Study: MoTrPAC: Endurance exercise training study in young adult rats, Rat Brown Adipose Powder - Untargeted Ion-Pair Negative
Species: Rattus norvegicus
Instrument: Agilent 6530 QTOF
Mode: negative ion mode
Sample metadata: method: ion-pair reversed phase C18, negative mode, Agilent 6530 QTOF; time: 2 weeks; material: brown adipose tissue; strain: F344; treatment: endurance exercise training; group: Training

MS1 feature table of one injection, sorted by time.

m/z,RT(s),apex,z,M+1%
616.130,76,7.7e3,-,-
741.145,76,7.5e3,-,-
1189.654,76,5.8e3,-,-
628.061,76,4.8e3,-,-
503.046,76,4.3e3,-,-
868.160,76,2.7e3,-,-
1123.261,76,2.7e3,-,-
299.105,77,6.6e3,-,-
1140.262,77,5.5e3,-,-
720.162,77,5.1e3,-,-
394.105,77,3.4e3,-,-
89.026,77,3.1e3,-,-
432.130,77,2.6e3,-,-
466.125,78,9.9e3,-,-
304.071,78,5.0e3,-,-
1023.329,79,1.1e4,-,-
255.078,79,9.7e3,-,-
642.231,79,8.6e3,-,-
643.249,79,8.0e3,-,-
286.062,79,6.2e3,-,-
131.083,79,4.8e3,-,-
468.138,79,2.4e3,-,-
298.115,79,2.4e3,-,-
605.198,79,2.3e3,-,-
261.133,80,1.1e4,-,-
396.120,80,1.0e4,-,-
118.052,80,9.7e3,-,-
310.127,80,9.2e3,-,-
708.223,80,9.1e3,-,-
426.133,80,7.0e3,-,-
1045.010,80,6.8e3,-,-
277.060,80,6.3e3,-,-
714.277,80,6.1e3,-,-
174.090,80,5.8e3,-,-
291.046,80,5.5e3,-,-
334.082,80,5.2e3,-,-
166.031,80,5.2e3,-,-
839.292,80,5.1e3,-,-
454.138,80,4.9e3,-,-
422.115,80,3.4e3,-,-
283.115,81,5.8e3,-,-
114.057,81,5.8e3,-,-
309.103,81,4.1e3,-,-
478.112,81,3.9e3,-,-
267.105,81,3.2e3,-,-
157.038,81,3.2e3,-,-
119.036,81,2.5e3,-,-
480.180,81,2.4e3,-,-
98.008,82,9.9e3,-,-
556.212,82,7.2e3,-,-
169.009,82,5.9e3,-,-
271.106,82,3.9e3,-,-
303.132,82,2.5e3,-,-
542.216,83,7.3e3,-,-
313.128,83,6.4e3,-,-
536.162,83,3.7e3,-,-
223.083,83,2.7e3,-,-
346.017,83,2.7e3,-,-
212.065,83,2.4e3,-,-
168.044,84,1.1e4,-,-
598.189,84,8.9e3,1,29
59.015,84,7.0e3,-,-
307.074,84,6.2e3,-,-
693.186,84,5.4e3,-,-
280.140,84,5.4e3,-,-
333.121,84,4.9e3,-,-
396.128,84,4.4e3,-,-
416.144,84,3.2e3,-,-
269.123,84,2.9e3,-,-
982.992,84,2.4e3,-,-
391.081,84,2.3e3,-,-
368.157,84,2.2e3,-,-
406.150,85,1.0e4,1,20
281.032,85,9.5e3,-,-
464.097,85,8.1e3,-,-
121.089,85,7.5e3,-,-
412.119,85,5.0e3,-,-
214.182,85,4.7e3,-,-
383.097,85,4.7e3,-,-
103.041,85,3.2e3,-,-
448.093,85,3.0e3,-,-
647.164,85,2.8e3,-,-
294.029,85,2.7e3,-,-
506.144,85,2.4e3,-,-
293.063,85,2.4e3,-,-
332.040,85,2.3e3,-,-
316.033,85,2.2e3,-,-
788.182,85,2.1e3,-,-
173.010,86,9.3e3,-,-
349.092,86,7.0e3,1,32
112.988,86,5.9e3,-,-
99.010,86,5.4e3,-,-
142.999,86,5.3e3,-,-
292.034,86,5.1e3,-,-
418.136,86,4.5e3,1,44
129.020,86,4.5e3,-,-
611.145,86,4.3e3,-,-
430.091,86,3.5e3,-,-
232.012,86,3.4e3,-,-
239.115,86,3.1e3,-,-
346.056,86,3.0e3,-,-
361.076,86,2.8e3,-,-
295.046,86,2.6e3,-,-
308.098,86,2.6e3,-,-
57.036,86,2.5e3,-,-
245.079,86,2.5e3,-,-
545.210,86,2.4e3,-,-
432.090,86,2.4e3,-,-
354.107,86,2.2e3,-,-
203.103,86,2.1e3,-,-
388.178,87,4.7e3,-,-
343.162,87,4.4e3,-,-
111.009,87,4.3e3,-,-
260.150,87,3.5e3,-,-
488.152,87,3.5e3,1,48
289.071,87,2.7e3,-,-
551.178,87,2.4e3,-,-
569.150,87,2.2e3,-,-
198.075,88,1.1e4,-,-
296.136,88,9.0e3,-,-
274.061,88,8.8e3,-,-
331.119,88,7.4e3,-,-
413.124,88,4.7e3,-,-
226.083,88,4.3e3,-,-
431.095,88,3.8e3,-,-
470.180,88,3.6e3,-,-
374.037,88,3.5e3,-,-
337.136,88,3.0e3,-,-
434.103,88,2.7e3,1,44
263.068,88,2.7e3,-,-
495.128,88,2.2e3,-,-
355.059,89,3.3e3,-,-
436.059,89,2.7e3,-,-
513.098,89,2.7e3,-,-
458.041,90,2.5e3,-,-
494.119,90,2.3e3,-,-
356.065,91,3.9e3,-,-
377.043,91,3.2e3,-,-
452.072,91,2.6e3,-,-
312.073,91,2.4e3,-,-
313.011,92,2.9e3,-,-
450.024,92,2.2e3,-,-
324.082,92,2.2e3,-,-
314.028,93,5.6e3,-,-
456.041,93,2.8e3,-,-
486.079,94,3.1e3,1,32
669.144,94,2.7e3,-,-
649.079,94,2.4e3,-,-
665.049,95,2.2e3,-,-
444.032,96,6.4e3,-,-
605.116,96,4.1e3,-,-
627.097,96,3.9e3,-,-
303.013,97,1.1e4,1,24
222.015,97,5.7e3,-,-
460.002,97,4.1e3,-,-
466.014,97,3.5e3,-,-
318.985,97,3.5e3,-,-
255.953,97,3.0e3,-,-
768.117,97,2.7e3,-,-
239.938,97,2.6e3,-,-
607.030,97,2.6e3,-,-
601.019,97,2.6e3,-,-
298.003,98,4.3e3,-,-
379.000,98,3.8e3,1,33
320.075,98,3.0e3,-,-
337.956,98,3.0e3,-,-
623.004,98,2.2e3,-,-
383.097,99,5.4e3,-,-
400.983,99,3.8e3,-,-
333.120,99,3.7e3,-,-
287.007,99,3.0e3,-,-
422.968,99,2.7e3,-,-
474.140,99,2.4e3,-,-
367.100,99,2.3e3,-,-
319.984,100,6.8e3,-,-
401.987,100,3.5e3,-,-
308.966,100,2.6e3,-,-
385.015,100,2.6e3,-,-
274.021,100,2.5e3,-,-
419.959,100,2.5e3,-,-
495.944,100,2.2e3,-,-
269.009,102,4.0e3,-,-
286.982,102,3.1e3,-,-
243.063,103,5.6e3,-,-
193.023,103,3.8e3,-,-
245.031,103,3.3e3,-,-
351.013,103,2.4e3,-,-
390.971,103,2.2e3,-,-
195.998,103,2.2e3,-,-
358.040,104,3.1e3,-,-
282.053,105,8.0e3,-,-
211.002,105,4.3e3,-,-
324.006,106,7.9e3,-,-
311.045,106,6.1e3,-,-
263.986,106,3.8e3,-,-
476.058,106,3.5e3,-,-
409.013,106,2.7e3,-,-
287.962,106,2.5e3,-,-
482.078,106,2.4e3,-,-
452.978,106,2.2e3,-,-
655.026,106,2.1e3,-,-
495.038,107,6.2e3,1,33
571.022,107,3.1e3,-,-
328.107,108,9.4e3,-,-
295.040,108,7.8e3,-,-
413.036,108,5.9e3,1,23
312.050,108,5.9e3,-,-
566.095,108,5.7e3,-,-
484.092,108,5.4e3,1,24
577.041,108,5.2e3,-,-
326.003,108,5.1e3,-,-
394.053,108,4.0e3,-,-
584.068,108,3.7e3,-,-
553.049,108,3.4e3,-,-
502.064,108,2.9e3,1,51
648.097,108,2.8e3,-,-
490.109,108,2.8e3,-,-
666.068,108,2.6e3,-,-
483.991,108,2.6e3,-,-
586.069,108,2.5e3,-,-
486.010,108,2.5e3,-,-
565.995,108,2.5e3,1,52
153.061,108,2.5e3,-,-
477.066,109,1.1e4,1,23
406.009,109,7.6e3,1,24
488.012,109,6.8e3,1,24
559.068,109,5.8e3,1,28
401.080,109,5.6e3,-,-
570.015,109,4.9e3,-,-
464.021,109,4.1e3,-,-
483.082,109,3.8e3,-,-
286.104,109,3.5e3,-,-
653.028,109,3.0e3,-,-
659.044,109,2.6e3,-,-
579.039,109,2.6e3,-,-
506.007,109,2.6e3,-,-
410.025,109,2.4e3,-,-
393.048,109,2.3e3,-,-
663.982,109,2.3e3,-,-
491.015,109,2.3e3,-,-
265.981,109,2.2e3,-,-
572.015,109,2.2e3,-,-
453.026,109,2.1e3,-,-
470.039,110,8.2e3,1,21
233.022,110,7.7e3,-,-
481.993,110,4.5e3,-,-
206.010,110,4.2e3,-,-
573.019,110,2.3e3,-,-
430.023,110,2.2e3,-,-
563.997,111,4.4e3,-,-
646.001,111,4.2e3,-,-
552.042,111,3.4e3,-,-
628.027,111,2.3e3,-,-
208.985,111,2.3e3,-,-
663.974,111,2.1e3,-,-
236.972,113,8.7e3,-,-
281.997,113,2.5e3,-,-
496.956,113,2.2e3,-,-
61.989,114,4.2e3,-,-
143.992,115,4.9e3,-,-
450.923,115,2.3e3,-,-
560.996,116,2.4e3,-,-
446.003,116,2.4e3,-,-
374.928,117,2.8e3,-,-
352.946,117,2.3e3,-,-
412.936,117,2.3e3,-,-
364.000,117,2.2e3,-,-
316.979,118,9.5e3,-,-
392.966,118,7.0e3,1,26
422.998,118,4.8e3,-,-
340.995,118,3.5e3,-,-
223.021,118,3.0e3,-,-
382.007,118,2.7e3,-,-
296.902,118,2.4e3,-,-
469.028,118,2.3e3,-,-
374.993,119,1.1e4,1,14
456.997,119,8.3e3,1,23
375.020,119,6.8e3,-,-
476.966,119,4.5e3,-,-
510.935,119,3.8e3,-,-
334.975,119,3.6e3,-,-
318.976,119,3.5e3,-,-
496.967,119,3.2e3,-,-
594.934,119,2.7e3,-,-
518.952,119,2.5e3,-,-
382.013,119,2.4e3,-,-
627.018,119,2.2e3,-,-
235.979,119,2.2e3,-,-
738.950,119,2.2e3,-,-
436.074,119,2.1e3,-,-
480.985,120,1.0e4,1,29
498.981,120,5.3e3,-,-
638.974,120,5.3e3,1,43
562.987,120,4.9e3,-,-
621.001,120,4.9e3,-,-
400.979,120,4.3e3,-,-
387.028,120,4.1e3,-,-
434.951,120,4.1e3,1,28
399.984,120,3.4e3,-,-
505.000,120,3.2e3,-,-
632.957,120,2.8e3,-,-
232.869,120,2.6e3,-,-
644.987,120,2.5e3,-,-
514.947,120,2.2e3,-,-
734.933,120,2.1e3,1,69
416.977,121,6.1e3,-,-
250.972,121,4.6e3,-,-
532.927,121,3.1e3,-,-
378.905,121,3.0e3,-,-
432.950,121,2.4e3,-,-
210.922,121,2.4e3,-,-
512.935,121,2.3e3,-,-
514.959,121,2.3e3,-,-
616.926,121,2.2e3,-,-
556.971,122,9.6e3,-,-
332.975,122,4.6e3,-,-
574.949,122,4.2e3,1,36
656.954,122,3.8e3,-,-
592.938,122,3.1e3,-,-
598.958,122,3.1e3,-,-
572.957,122,3.1e3,-,-
293.021,122,2.9e3,-,-
232.999,122,2.9e3,-,-
614.926,122,2.7e3,-,-
658.943,122,2.7e3,-,-
614.982,122,2.7e3,-,-
534.925,122,2.6e3,-,-
494.941,122,2.6e3,-,-
722.970,122,2.4e3,-,-
587.001,122,2.3e3,-,-
578.958,122,2.1e3,-,-
662.987,122,2.1e3,-,-
398.982,123,9.6e3,-,-
474.968,123,9.4e3,1,20
135.031,123,9.4e3,-,-
538.999,123,7.2e3,1,30
397.003,123,6.7e3,-,-
414.977,123,4.5e3,-,-
315.003,123,4.4e3,-,-
478.997,123,4.2e3,-,-
580.984,123,4.1e3,-,-
492.953,123,3.8e3,1,36
490.963,123,3.6e3,-,-
321.018,123,3.4e3,-,-
572.964,123,3.1e3,-,-
714.959,123,3.0e3,-,-
217.855,123,2.6e3,-,-
245.035,123,2.4e3,-,-
796.963,123,2.4e3,1,46
252.968,123,2.4e3,-,-
596.953,123,2.3e3,-,-
293.049,123,2.2e3,-,-
452.919,123,2.1e3,-,-
545.015,124,5.0e3,-,-
558.968,124,4.8e3,-,-
305.023,124,4.7e3,-,-
516.955,124,4.4e3,-,-
146.966,124,3.5e3,-,-
674.940,124,2.7e3,-,-
410.945,124,2.4e3,-,-
300.010,124,2.2e3,-,-
564.988,124,2.2e3,-,-
720.976,125,3.0e3,-,-
557.974,125,2.1e3,-,-
284.051,126,2.7e3,-,-
256.095,126,2.7e3,-,-
524.043,126,2.3e3,-,-
338.056,127,1.1e4,1,15
420.059,127,6.8e3,-,-
356.029,127,5.9e3,1,27
442.042,127,3.7e3,-,-
438.032,127,3.2e3,-,-
378.010,127,3.2e3,-,-
460.014,127,2.8e3,-,-
360.040,127,2.6e3,-,-
344.073,127,2.5e3,-,-
502.061,127,2.4e3,-,-
262.070,128,6.2e3,-,-
573.135,128,2.8e3,-,-
202.048,128,2.3e3,-,-
491.132,129,7.6e3,1,25
327.063,129,4.1e3,-,-
497.151,129,2.9e3,-,-
509.106,129,2.8e3,-,-
600.141,129,2.2e3,-,-
410.133,130,3.4e3,-,-
620.119,130,2.7e3,-,-
189.097,131,7.4e3,-,-
360.132,131,6.5e3,-,-
536.205,131,6.2e3,1,39
319.984,131,3.7e3,-,-
399.098,131,3.2e3,-,-
657.271,131,2.4e3,-,-
467.045,131,2.4e3,-,-
801.192,131,2.3e3,-,-
581.174,131,2.3e3,-,-
415.147,132,7.9e3,1,25
683.265,132,7.0e3,1,41
651.251,132,6.7e3,1,32
405.105,132,6.4e3,-,-
